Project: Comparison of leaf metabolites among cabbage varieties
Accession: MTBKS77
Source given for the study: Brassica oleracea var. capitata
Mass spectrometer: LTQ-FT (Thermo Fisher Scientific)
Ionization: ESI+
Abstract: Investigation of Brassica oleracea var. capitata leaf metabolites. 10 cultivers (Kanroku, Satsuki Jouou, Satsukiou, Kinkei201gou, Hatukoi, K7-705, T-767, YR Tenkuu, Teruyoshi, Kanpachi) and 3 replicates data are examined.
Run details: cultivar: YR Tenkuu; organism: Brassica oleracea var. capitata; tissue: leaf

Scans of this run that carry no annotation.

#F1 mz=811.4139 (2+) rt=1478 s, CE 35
strong (>30%): 680.5252 736.6395
medium (5-30%): 666.0878 679.8287 722.6946 727.7134 737.4836 788.1661 793.3950 801.7908 1065.5575 1164.5863 1165.6274 1221.5729
weak (<5%): 789.0804 994.4446 1066.5356

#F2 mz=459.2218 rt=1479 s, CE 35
strong (>30%): 193.0695 211.0671
medium (5-30%): 422.9809 441.1619

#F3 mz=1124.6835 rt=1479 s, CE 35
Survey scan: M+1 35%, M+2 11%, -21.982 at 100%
strong (>30%): 1065.6973 1066.6572
medium (5-30%): 995.6495 1105.6934 1106.6787
weak (<5%): 994.5879 1038.6812

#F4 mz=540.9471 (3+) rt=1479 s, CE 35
strong (>30%): 736.4817
medium (5-30%): 186.8616 232.3957 300.2892 335.8976 363.9530 369.3513 467.1394 491.3688 493.0113 497.0925 498.0599 521.6360 525.4861 528.9254 571.0908 582.7637 679.9586 924.8196
weak (<5%): 201.9897 327.2295 365.0500 432.8915 626.6046 1193.5238

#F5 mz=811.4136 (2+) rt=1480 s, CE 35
strong (>30%): 680.5245 736.6703
medium (5-30%): 666.1170 679.7766 723.0880 728.2219 737.5203 787.8318 788.5298 793.2913 794.1158 1065.5087 1066.5347 1164.5781 1165.6116
weak (<5%): 722.3718 1222.5576

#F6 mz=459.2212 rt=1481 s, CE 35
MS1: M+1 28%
strong (>30%): 175.1908 193.0926 211.1841
medium (5-30%): 135.0620 422.9479 441.0956

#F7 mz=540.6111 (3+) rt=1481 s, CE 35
strong (>30%): 175.3263 351.0430 394.3363 418.1635 441.4615 474.9145 485.3167 522.4191 523.2121 529.3444 1221.3047
medium (5-30%): 201.3397 218.9446 278.5402 305.1500 309.9719 357.0342 375.9254 435.2776 472.3258 481.0227 512.1524

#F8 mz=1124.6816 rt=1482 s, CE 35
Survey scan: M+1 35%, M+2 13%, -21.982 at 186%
strong (>30%): 1065.6592 1066.6542
medium (5-30%): 994.5974 995.6030 1105.6798 1106.6881

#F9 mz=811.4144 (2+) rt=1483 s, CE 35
strong (>30%): 680.1568 736.6718
medium (5-30%): 665.8237 666.5130 680.9880 722.3996 723.0331 737.4142 788.1595 793.2042 793.8397 1065.4846 1164.5918 1165.5710 1222.5977
weak (<5%): 1221.5352

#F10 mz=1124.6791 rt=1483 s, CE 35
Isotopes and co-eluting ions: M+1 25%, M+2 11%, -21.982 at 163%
strong (>30%): 1065.6918 1066.6570
medium (5-30%): 994.6284 995.6606 1105.7025 1106.6711
weak (<5%): 1095.6793

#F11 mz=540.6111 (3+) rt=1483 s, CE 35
strong (>30%): 311.2413 365.9989 496.5556 501.2280 508.2463 523.5020 626.6113
medium (5-30%): 240.2314 301.1987 327.5414 364.1373 368.1341 412.3332 441.0926 460.2501 463.1452 485.5139 494.2994 497.2444 499.0179 502.7967 522.2996 555.5566 682.2904 736.1541

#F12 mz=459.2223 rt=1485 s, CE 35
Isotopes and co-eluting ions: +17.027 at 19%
strong (>30%): 175.2224 193.0560 211.0617
medium (5-30%): 423.1029 441.2416 442.3034
weak (<5%): 133.0649 186.9709
